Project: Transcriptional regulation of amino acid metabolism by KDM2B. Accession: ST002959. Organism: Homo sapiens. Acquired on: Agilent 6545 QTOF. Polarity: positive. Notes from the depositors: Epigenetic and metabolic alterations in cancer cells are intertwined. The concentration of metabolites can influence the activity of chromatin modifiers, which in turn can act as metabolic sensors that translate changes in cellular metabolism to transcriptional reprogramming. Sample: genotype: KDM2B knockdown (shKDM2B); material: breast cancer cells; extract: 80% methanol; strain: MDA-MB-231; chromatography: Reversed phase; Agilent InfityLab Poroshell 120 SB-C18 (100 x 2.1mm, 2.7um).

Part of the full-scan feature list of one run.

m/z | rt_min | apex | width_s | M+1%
264.852 | 1.36 | 2.6e5 | 6 | -
285.069 | 1.36 | 2.6e5 | 6 | -
393.052 | 1.36 | 2.5e5 | 4 | -
351.068 | 1.36 | 2.5e5 | 4 | -
693.907 | 1.36 | 2.2e5 | 3 | -
276.877 | 1.36 | 1.8e5 | 3 | -
241.079 | 1.36 | 1.8e5 | 5 | -
573.947 | 1.37 | 1.2e6 | 3 | 11
406.132 | 1.37 | 1.1e6 | 4 | 15
175.090 | 1.37 | 9.0e5 | 8 | -
595.931 | 1.37 | 6.1e5 | 3 | -
671.924 | 1.37 | 4.0e5 | 3 | -
384.149 | 1.37 | 3.2e5 | 4 | -
583.904 | 1.37 | 2.2e5 | 5 | -
653.888 | 1.37 | 1.7e5 | 3 | -
246.091 | 1.39 | 1.3e6 | 3 | -
144.047 | 1.39 | 8.9e5 | 5 | -
189.073 | 1.39 | 3.8e5 | 3 | -
730.238 | 1.39 | 2.9e5 | 4 | -
649.943 | 1.39 | 2.8e5 | 6 | -
561.922 | 1.39 | 2.3e5 | 7 | -
238.037 | 1.40 | 8.3e5 | 3 | -
263.087 | 1.40 | 7.9e5 | 5 | -
591.960 | 1.40 | 6.4e5 | 3 | -
154.097 | 1.40 | 6.2e5 | 4 | -
546.203 | 1.40 | 4.3e5 | 4 | 24
343.106 | 1.40 | 2.3e5 | 6 | -
190.118 | 1.40 | 1.8e5 | 3 | -
286.105 | 1.40 | 1.8e5 | 3 | -
921.011 | 1.40 | 1.6e5 | 3 | -
216.631 | 1.40 | 1.6e5 | 3 | -
277.103 | 1.41 | 1.3e6 | 4 | -
577.965 | 1.41 | 1.2e6 | 4 | 13
179.128 | 1.41 | 1.0e6 | 3 | 20
255.097 | 1.41 | 1.0e6 | 4 | 12
215.046 | 1.41 | 8.8e5 | 3 | -
569.977 | 1.41 | 8.6e5 | 3 | 11
877.049 | 1.41 | 8.1e5 | 3 | 25
855.066 | 1.41 | 7.7e5 | 3 | -
264.137 | 1.41 | 7.4e5 | 4 | -
173.092 | 1.41 | 7.4e5 | 3 | -
216.029 | 1.41 | 6.9e5 | 4 | -
222.997 | 1.41 | 6.0e5 | 3 | -
172.120 | 1.41 | 5.9e5 | 3 | 14
547.995 | 1.41 | 5.8e5 | 3 | -
343.233 | 1.41 | 5.6e5 | 3 | 17
357.354 | 1.41 | 5.2e5 | 104 | -
228.097 | 1.41 | 4.9e5 | 3 | -
899.028 | 1.41 | 4.6e5 | 3 | -
481.956 | 1.41 | 4.5e5 | 4 | -
560.079 | 1.41 | 4.4e5 | 3 | -
249.108 | 1.41 | 4.4e5 | 3 | -
368.022 | 1.41 | 4.3e5 | 3 | -
549.970 | 1.41 | 3.9e5 | 3 | -
231.097 | 1.41 | 3.8e5 | 3 | -
242.077 | 1.41 | 3.8e5 | 3 | -
210.043 | 1.41 | 3.7e5 | 6 | -
473.118 | 1.41 | 3.5e5 | 3 | 22
314.084 | 1.41 | 3.4e5 | 4 | -
333.176 | 1.41 | 3.3e5 | 3 | -
582.059 | 1.41 | 3.3e5 | 3 | -
176.091 | 1.41 | 3.2e5 | 4 | -
594.993 | 1.41 | 3.1e5 | 4 | -
320.108 | 1.41 | 2.9e5 | 4 | -
503.939 | 1.41 | 2.8e5 | 3 | -
599.949 | 1.41 | 2.8e5 | 3 | -
299.084 | 1.41 | 2.7e5 | 6 | -
422.036 | 1.41 | 2.6e5 | 14 | -
363.187 | 1.41 | 2.1e5 | 3 | -
301.052 | 1.41 | 2.0e5 | 3 | -
338.064 | 1.41 | 2.0e5 | 3 | -
893.045 | 1.41 | 2.0e5 | 3 | -
957.013 | 1.41 | 1.9e5 | 3 | -
497.999 | 1.41 | 1.8e5 | 3 | -
357.249 | 1.42 | 9.1e5 | 4 | 15
526.953 | 1.42 | 7.9e5 | 5 | 26
744.081 | 1.42 | 5.4e5 | 4 | 22
565.966 | 1.42 | 3.6e5 | 4 | -
257.073 | 1.42 | 3.5e5 | 3 | -
378.114 | 1.42 | 3.2e5 | 4 | -
372.545 | 1.42 | 3.2e5 | 4 | -
509.976 | 1.42 | 2.8e5 | 4 | -
593.962 | 1.42 | 2.4e5 | 3 | -
582.992 | 1.42 | 1.9e5 | 4 | -
592.941 | 1.42 | 1.8e5 | 9 | -
191.146 | 1.42 | 1.7e5 | 13 | -
871.057 | 1.42 | 1.6e5 | 3 | -
217.118 | 1.42 | 1.6e5 | 3 | -
487.996 | 1.43 | 8.0e5 | 4 | 13
628.004 | 1.43 | 3.1e5 | 2 | -
628.901 | 1.43 | 3.0e5 | 8 | -
467.136 | 1.43 | 2.9e5 | 5 | -
623.946 | 1.43 | 2.7e5 | 6 | -
319.017 | 1.43 | 2.7e5 | 3 | -
110.060 | 1.43 | 2.2e5 | 49 | -
618.873 | 1.43 | 2.1e5 | 8 | -
545.979 | 1.43 | 2.0e5 | 7 | -
523.997 | 1.43 | 2.0e5 | 12 | -
766.063 | 1.43 | 2.0e5 | 4 | -
596.891 | 1.43 | 2.0e5 | 7 | -
250.085 | 1.43 | 1.8e5 | 3 | -
245.233 | 1.43 | 1.7e5 | 13 | -
416.416 | 1.43 | 1.6e5 | 42 | -
615.973 | 1.43 | 1.6e5 | 6 | -
462.181 | 1.43 | 1.6e5 | 6 | -
200.974 | 1.44 | 1.3e6 | 4 | -
280.138 | 1.44 | 1.0e6 | 4 | 14
369.007 | 1.44 | 8.5e5 | 4 | -
415.425 | 1.44 | 6.4e5 | 120 | -
293.170 | 1.44 | 5.8e5 | 4 | -
234.953 | 1.44 | 4.7e5 | 4 | -
320.933 | 1.44 | 4.2e5 | 4 | -
334.996 | 1.44 | 4.1e5 | 3 | -
342.068 | 1.44 | 4.1e5 | 3 | -
152.055 | 1.44 | 4.0e5 | 3 | -
276.969 | 1.44 | 3.9e5 | 3 | -
172.984 | 1.44 | 2.5e5 | 3 | -
356.977 | 1.44 | 2.4e5 | 3 | -
224.924 | 1.44 | 1.7e5 | 5 | -
484.116 | 1.44 | 1.6e5 | 3 | -
298.951 | 1.45 | 7.1e5 | 4 | -
258.933 | 1.45 | 6.5e5 | 4 | -
245.113 | 1.45 | 5.9e5 | 3 | -
236.950 | 1.45 | 3.2e5 | 3 | -
487.115 | 1.45 | 2.4e5 | 6 | -
260.930 | 1.45 | 1.9e5 | 3 | -
316.891 | 1.45 | 1.8e5 | 3 | -
114.066 | 1.47 | 9.7e5 | 65 | -
205.118 | 1.47 | 3.1e5 | 3 | -
106.050 | 1.48 | 1.2e6 | 5 | -
244.092 | 1.48 | 9.0e5 | 4 | -
191.048 | 1.48 | 4.7e5 | 3 | -
112.051 | 1.48 | 4.5e5 | 4 | -
252.101 | 1.48 | 4.4e5 | 3 | -
237.053 | 1.48 | 2.1e5 | 6 | -
249.982 | 1.48 | 1.8e5 | 4 | -
290.000 | 1.48 | 1.6e5 | 3 | -
186.016 | 1.48 | 1.6e5 | 3 | -
156.102 | 1.49 | 4.4e5 | 3 | -
214.014 | 1.50 | 7.7e5 | 10 | -
217.068 | 1.50 | 3.7e5 | 3 | -
227.063 | 1.50 | 2.9e5 | 3 | -
212.112 | 1.50 | 2.2e5 | 5 | -
235.996 | 1.50 | 2.2e5 | 9 | -
230.009 | 1.50 | 1.6e5 | 6 | -
254.589 | 1.51 | 3.9e5 | 4 | 27
208.027 | 1.51 | 2.1e5 | 7 | -
251.069 | 1.51 | 1.7e5 | 8 | -
484.276 | 1.52 | 8.9e5 | 6 | 24
196.073 | 1.52 | 7.1e5 | 3 | -
468.029 | 1.52 | 6.1e5 | 3 | 12
490.011 | 1.52 | 4.8e5 | 4 | -
695.132 | 1.52 | 4.7e5 | 3 | -
590.090 | 1.52 | 3.6e5 | 5 | 18
717.115 | 1.52 | 3.2e5 | 3 | -
508.170 | 1.52 | 3.2e5 | 4 | 24
511.993 | 1.52 | 3.1e5 | 3 | -
386.025 | 1.52 | 3.1e5 | 3 | -
437.966 | 1.52 | 2.8e5 | 3 | 18
460.020 | 1.52 | 2.8e5 | 3 | -
310.052 | 1.52 | 2.7e5 | 3 | -
447.994 | 1.52 | 2.4e5 | 4 | -
612.071 | 1.52 | 2.2e5 | 4 | -
200.932 | 1.52 | 2.0e5 | 6 | -
191.146 | 1.52 | 1.9e5 | 3 | -
361.182 | 1.53 | 1.1e6 | 4 | 13
322.106 | 1.53 | 4.7e5 | 5 | -
236.906 | 1.53 | 2.1e5 | 7 | -
245.076 | 1.53 | 2.0e5 | 3 | -
154.955 | 1.55 | 3.9e5 | 12 | -
226.104 | 1.56 | 1.2e6 | 4 | -
233.112 | 1.56 | 6.6e5 | 4 | -
190.992 | 1.56 | 4.1e5 | 5 | -
149.961 | 1.56 | 3.4e5 | 9 | -
164.091 | 1.56 | 2.9e5 | 17 | -
168.919 | 1.56 | 1.6e5 | 10 | -
146.081 | 1.57 | 1.3e6 | 17 | -
374.042 | 1.57 | 6.4e5 | 6 | -
382.064 | 1.57 | 4.0e5 | 3 | -
220.008 | 1.57 | 2.9e5 | 4 | -
149.096 | 1.57 | 2.9e5 | 12 | -
376.038 | 1.57 | 2.1e5 | 8 | -
239.992 | 1.57 | 2.1e5 | 4 | -
167.971 | 1.57 | 2.1e5 | 8 | -
499.115 | 1.57 | 1.9e5 | 5 | -
282.008 | 1.57 | 1.7e5 | 3 | -
192.159 | 1.57 | 1.6e5 | 4 | -
218.010 | 1.58 | 5.1e5 | 5 | -
163.060 | 1.58 | 2.8e5 | 8 | -
175.985 | 1.58 | 2.7e5 | 10 | -
230.113 | 1.58 | 2.4e5 | 6 | -
257.147 | 1.58 | 2.2e5 | 3 | -
157.122 | 1.58 | 1.9e5 | 20 | -
235.164 | 1.59 | 9.1e5 | 4 | -
386.047 | 1.59 | 6.3e5 | 3 | -
784.073 | 1.59 | 5.3e5 | 3 | -
219.133 | 1.59 | 4.3e5 | 4 | -
227.042 | 1.59 | 3.7e5 | 3 | -
134.996 | 1.59 | 3.4e5 | 8 | -
754.011 | 1.59 | 2.4e5 | 3 | -
